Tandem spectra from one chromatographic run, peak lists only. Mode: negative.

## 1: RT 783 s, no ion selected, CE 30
59.01 100
89.02 14
92.03 9
92.93 31
94.93 20
96.97 17
100.93 29
101.02 9
102.95 27
108.90 45
110.04 9
110.90 20
111.08 9
112.99 23
118.93 11
118.96 9
127.02 11
128.96 9
130.94 11
131.09 9
132.10 9
141.02 34
156.05 9
156.99 29
190.03 14
191.03 34
209.09 11
235.07 86

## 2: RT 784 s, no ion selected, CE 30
59.01 67
61.98 9
70.95 9
72.94 9
74.94 9
78.97 9
87.04 15
92.93 39
94.93 12
96.98 24
97.07 9
100.93 27
101.03 21
102.96 12
108.91 42
110.90 15
127.00 27
130.94 30
135.05 12
141.02 48
142.97 24
156.09 12
156.99 18
171.11 12
181.07 12
186.11 12
191.04 27
235.06 100

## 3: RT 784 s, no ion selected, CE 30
59.02 100
70.95 13
73.03 10
78.96 13
92.93 42
94.93 17
96.97 29
100.04 10
100.94 32
102.96 16
104.96 13
108.90 23
112.99 13
115.00 10
118.94 17
127.00 10
132.94 13
136.07 10
141.01 39
142.98 16
144.11 10
147.04 16
156.98 19
172.09 10
190.03 42
191.03 64
235.06 90
314.73 10

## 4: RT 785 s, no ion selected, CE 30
59.02 82
60.02 9
70.95 9
71.01 11
73.03 15
74.94 9
78.96 9
87.00 12
89.02 18
92.93 21
94.93 18
96.97 29
100.94 24
101.03 12
102.96 10
108.90 26
110.91 12
112.99 18
116.97 12
118.93 34
127.00 12
132.94 12
141.02 32
142.97 18
156.98 20
191.04 26
235.06 100
236.07 12

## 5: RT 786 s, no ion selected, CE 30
59.01 96
70.95 12
72.94 12
85.03 12
92.93 54
93.04 12
94.93 21
96.97 25
100.94 42
101.03 25
101.94 12
102.96 38
108.90 42
110.05 12
110.90 24
112.98 27
116.97 29
123.04 12
126.99 17
130.95 12
141.02 75
142.98 25
156.10 29
156.99 25
191.03 17
217.04 38
235.06 100
330.70 17

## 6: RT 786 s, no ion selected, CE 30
59.01 100
71.05 9
72.94 15
78.96 16
92.93 38
94.93 16
96.92 9
96.97 25
100.93 44
101.02 31
102.95 16
104.95 9
108.90 16
110.06 22
110.90 13
112.98 19
116.97 13
118.93 28
127.00 25
128.97 13
130.94 16
141.02 25
156.11 15
157.00 22
181.09 13
191.03 38
235.06 57
236.06 16

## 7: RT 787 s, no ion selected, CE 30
59.01 100
70.95 11
71.02 11
72.94 11
87.04 15
89.03 11
92.93 37
94.92 15
100.93 26
101.03 15
102.96 26
103.04 11
108.91 22
110.06 19
112.98 22
118.97 11
121.03 11
123.03 15
127.01 33
127.12 19
128.95 11
141.02 37
141.07 15
142.98 15
156.99 15
191.04 22
196.13 15
235.07 24

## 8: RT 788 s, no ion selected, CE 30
59.01 100
70.95 13
89.02 13
92.92 26
94.93 30
96.97 16
99.08 13
100.08 13
100.93 49
101.03 13
102.96 33
108.90 42
110.06 23
110.90 16
112.99 20
116.97 23
127.00 29
130.95 13
141.02 43
152.06 13
155.07 13
156.12 16
156.99 13
171.10 16
190.04 13
191.04 16
196.14 20
235.06 30

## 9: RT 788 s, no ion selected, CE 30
59.01 82
78.96 21
92.93 46
94.93 18
99.08 18
100.93 29
101.03 21
102.96 21
104.95 25
108.90 25
110.06 32
110.90 14
112.98 19
125.10 14
127.00 14
128.00 17
130.95 18
141.01 18
152.07 14
154.09 14
156.11 18
157.00 14
168.99 100
181.08 14
196.13 14
212.99 32
217.05 21
235.07 15

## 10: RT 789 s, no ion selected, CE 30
59.02 61
72.94 6
92.92 16
94.92 16
100.93 14
101.02 14
102.96 10
108.90 24
110.05 10
110.90 10
111.08 10
112.97 6
113.00 8
118.93 18
118.97 9
127.00 18
127.11 8
141.01 10
154.08 8
156.99 14
168.99 100
171.10 10
191.03 8
194.13 8
208.10 10
212.98 39
235.07 14
298.76 8

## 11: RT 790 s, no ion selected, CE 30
59.02 42
59.88 3
73.03 6
89.02 5
92.93 15
94.93 12
100.93 5
101.02 12
102.96 14
108.90 6
110.06 5
110.91 6
112.99 11
115.08 5
116.97 5
127.00 9
141.02 17
142.02 6
142.97 6
157.00 6
168.99 100
171.10 6
180.10 5
181.07 6
212.98 34
235.07 8
312.90 6
322.79 5

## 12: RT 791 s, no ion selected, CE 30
59.02 33
71.01 3
72.95 3
85.03 5
87.05 5
89.03 6
92.93 17
94.93 3
96.93 3
100.93 13
101.02 8
102.96 10
108.91 13
110.06 3
110.90 7
112.98 7
119.05 5
127.00 6
130.94 6
141.02 13
142.98 5
156.99 9
168.99 100
169.99 5
191.04 5
212.98 43
235.07 6
312.91 7

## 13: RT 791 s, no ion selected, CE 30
59.01 30
89.03 3
91.05 4
92.93 15
94.93 3
96.92 4
100.93 7
101.01 4
102.96 10
110.07 4
110.90 4
112.90 3
112.99 5
116.97 3
118.93 10
127.00 12
130.94 6
132.95 5
134.10 3
141.01 10
156.10 10
156.98 3
168.99 100
191.04 3
194.15 3
212.98 27
235.07 6
334.71 3

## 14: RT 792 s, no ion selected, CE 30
59.02 34
71.05 5
72.94 7
85.02 5
92.93 20
94.93 8
96.97 5
100.93 12
101.02 13
102.96 8
108.91 17
110.07 8
110.91 14
112.90 5
112.98 8
115.06 5
116.97 8
118.93 7
118.96 5
127.01 7
128.96 5
141.02 27
143.03 7
156.10 14
168.99 100
212.98 29
235.05 7
822.13 7

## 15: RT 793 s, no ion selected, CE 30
54.37 4
59.01 70
72.87 4
72.94 6
87.01 6
89.02 10
92.93 10
94.92 16
100.93 8
101.02 14
102.96 19
108.90 15
110.90 10
112.98 8
115.09 6
116.97 6
118.93 12
127.00 14
137.02 6
141.02 18
142.98 12
156.09 8
168.99 100
182.07 8
212.98 21
218.05 6
244.81 6
252.81 6

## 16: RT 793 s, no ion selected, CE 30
59.02 100
71.01 14
72.95 14
92.93 25
94.92 18
96.95 11
100.93 21
102.96 21
103.04 11
108.90 25
112.99 30
115.07 11
116.05 11
116.97 11
118.93 24
118.97 11
128.11 11
133.90 11
141.02 36
156.10 14
156.99 18
168.99 89
179.09 11
191.04 25
212.98 43
235.07 11
282.79 11
341.09 14

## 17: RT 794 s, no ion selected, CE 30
59.02 100
71.01 10
72.94 13
89.02 37
92.93 23
94.92 27
99.04 10
100.93 18
101.02 17
102.95 23
108.90 23
110.06 10
110.90 26
111.08 10
113.00 10
118.94 17
125.10 10
127.01 23
130.94 10
134.04 17
141.02 37
156.10 17
156.99 27
160.84 13
168.99 76
212.99 40
228.12 13
235.07 17

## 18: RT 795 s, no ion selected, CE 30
59.02 100
70.94 22
73.03 9
89.02 20
92.93 34
94.92 18
99.92 9
100.94 9
102.95 16
104.95 12
108.90 19
110.06 9
110.91 9
112.98 25
118.93 19
125.05 12
127.00 37
141.02 45
156.10 12
157.00 18
169.00 37
181.07 12
195.08 9
196.06 19
212.97 12
235.05 9
261.99 9
302.08 9

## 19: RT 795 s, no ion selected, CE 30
59.02 100
70.95 19
71.01 10
87.00 18
89.02 13
92.93 29
94.94 15
100.93 16
101.02 21
102.96 23
108.90 10
110.90 13
112.90 10
112.98 13
114.02 10
116.97 13
118.93 10
124.07 10
127.00 10
128.97 10
141.02 29
151.05 10
156.10 28
156.99 10
168.99 55
190.05 10
235.07 19
250.15 10

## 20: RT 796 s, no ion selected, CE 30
59.01 100
70.95 13
71.02 16
73.03 10
85.03 16
89.02 13
92.93 58
94.93 26
96.97 10
100.93 23
102.04 10
102.96 23
108.90 35
110.90 19
112.98 19
116.97 10
125.06 10
127.00 19
130.94 16
141.02 45
141.05 10
142.98 10
161.03 10
168.99 19
181.07 16
190.03 10
191.04 10
235.06 10

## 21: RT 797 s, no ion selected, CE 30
59.01 100
70.95 8
72.94 10
85.03 8
89.03 17
92.93 18
94.92 36
100.94 20
101.03 10
101.93 8
102.96 13
104.95 8
108.90 28
110.90 18
112.99 15
118.94 16
127.00 26
130.95 15
141.02 33
142.98 13
157.00 28
157.10 8
166.11 8
169.00 18
181.07 10
228.16 10
235.07 13
341.16 13

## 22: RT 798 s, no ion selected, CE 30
59.02 100
71.02 9
92.93 25
94.93 28
100.93 25
101.85 6
102.96 28
104.96 9
108.90 29
110.90 19
111.02 9
112.99 15
114.48 6
115.08 9
115.55 6
116.96 6
118.93 15
121.03 6
124.21 6
125.10 9
127.00 40
127.05 6
141.01 44
156.99 12
168.98 28
181.08 12
235.06 15
972.22 12

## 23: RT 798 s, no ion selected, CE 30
59.02 100
70.95 11
72.94 19
87.04 11
92.93 44
94.92 39
100.93 24
101.02 11
102.96 37
108.90 22
110.89 15
111.10 11
112.99 19
118.94 22
119.04 11
127.00 19
128.97 15
141.02 30
156.11 11
156.98 11
163.06 11
168.99 44
170.05 11
233.11 11
235.06 22
279.13 11
341.11 11
350.77 11

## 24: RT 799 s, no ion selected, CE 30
59.02 100
70.95 29
71.01 15
72.95 20
73.03 15
87.01 15
92.93 64
94.93 34
96.97 21
100.93 29
102.96 39
104.95 15
108.91 54
110.06 15
110.90 54
112.99 34
115.02 20
116.97 24
127.00 61
129.97 15
132.95 20
135.06 15
141.02 39
142.09 15
142.97 21
168.99 24
212.98 24
258.76 20

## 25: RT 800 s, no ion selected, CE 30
56.52 9
59.02 100
71.02 30
76.73 9
92.92 65
94.92 35
100.94 43
101.03 13
108.90 52
110.90 22
112.99 43
116.93 13
118.97 13
127.00 30
130.95 26
141.02 27
156.11 17
157.00 22
168.10 13
168.99 30
181.07 17
202.08 13
217.04 13
332.72 13
371.54 13
602.80 13
830.59 13
929.12 13

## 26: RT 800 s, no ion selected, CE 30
59.01 100
70.95 12
87.01 12
89.03 12
92.93 52
94.93 12
96.96 9
100.93 28
101.03 9
102.96 22
103.06 9
108.90 19
110.90 25
112.98 15
116.93 15
116.97 15
118.92 15
119.09 12
127.00 31
132.96 12
137.05 12
141.02 37
142.97 12
156.99 19
163.08 12
169.00 17
189.05 22
212.98 12

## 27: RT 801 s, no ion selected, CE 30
59.01 100
72.95 12
85.04 12
92.93 65
94.93 12
96.92 20
100.94 48
101.02 12
102.97 16
108.90 31
110.06 12
110.91 20
112.98 24
116.98 24
118.94 32
119.08 45
127.00 24
128.11 12
130.95 12
132.95 28
141.02 85
156.99 49
163.08 28
168.99 24
170.09 12
181.08 16
189.05 32
217.04 24

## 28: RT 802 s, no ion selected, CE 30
59.02 100
71.01 18
72.95 11
74.94 11
92.93 29
94.93 20
96.96 11
100.93 25
102.96 22
108.91 11
112.98 21
118.92 14
119.04 11
119.09 64
124.01 11
127.00 18
130.94 14
141.02 46
145.03 14
157.00 14
163.08 49
164.08 11
168.11 11
168.99 14
182.08 11
189.06 54
217.04 11
377.08 14

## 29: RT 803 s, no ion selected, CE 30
59.01 100
68.99 8
70.95 15
71.05 8
73.03 8
87.01 8
92.93 27
94.93 10
99.91 8
100.93 23
101.02 10
102.96 21
108.90 21
110.90 13
111.09 10
112.98 17
116.97 8
118.94 10
119.09 56
127.00 26
141.02 18
143.07 10
156.11 15
163.07 44
168.99 13
189.06 21
217.04 8
231.06 13

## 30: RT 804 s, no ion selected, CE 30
59.02 100
76.96 10
86.07 10
87.01 10
87.05 10
89.04 14
90.17 10
92.93 31
94.92 28
100.93 24
101.02 16
102.95 31
104.95 10
108.90 31
109.08 10
110.90 10
112.99 24
119.09 68
127.00 28
127.08 10
128.96 24
132.95 12
141.02 28
163.08 48
181.06 17
189.05 30
191.01 11
231.07 17

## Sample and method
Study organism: Drosophila melanogaster
Acquired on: Waters Xevo QTofMS
Sample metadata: organism: Drosophila melanogaster; age: 7 days; genotype: wild-type; straine: w1118; sex: male
Data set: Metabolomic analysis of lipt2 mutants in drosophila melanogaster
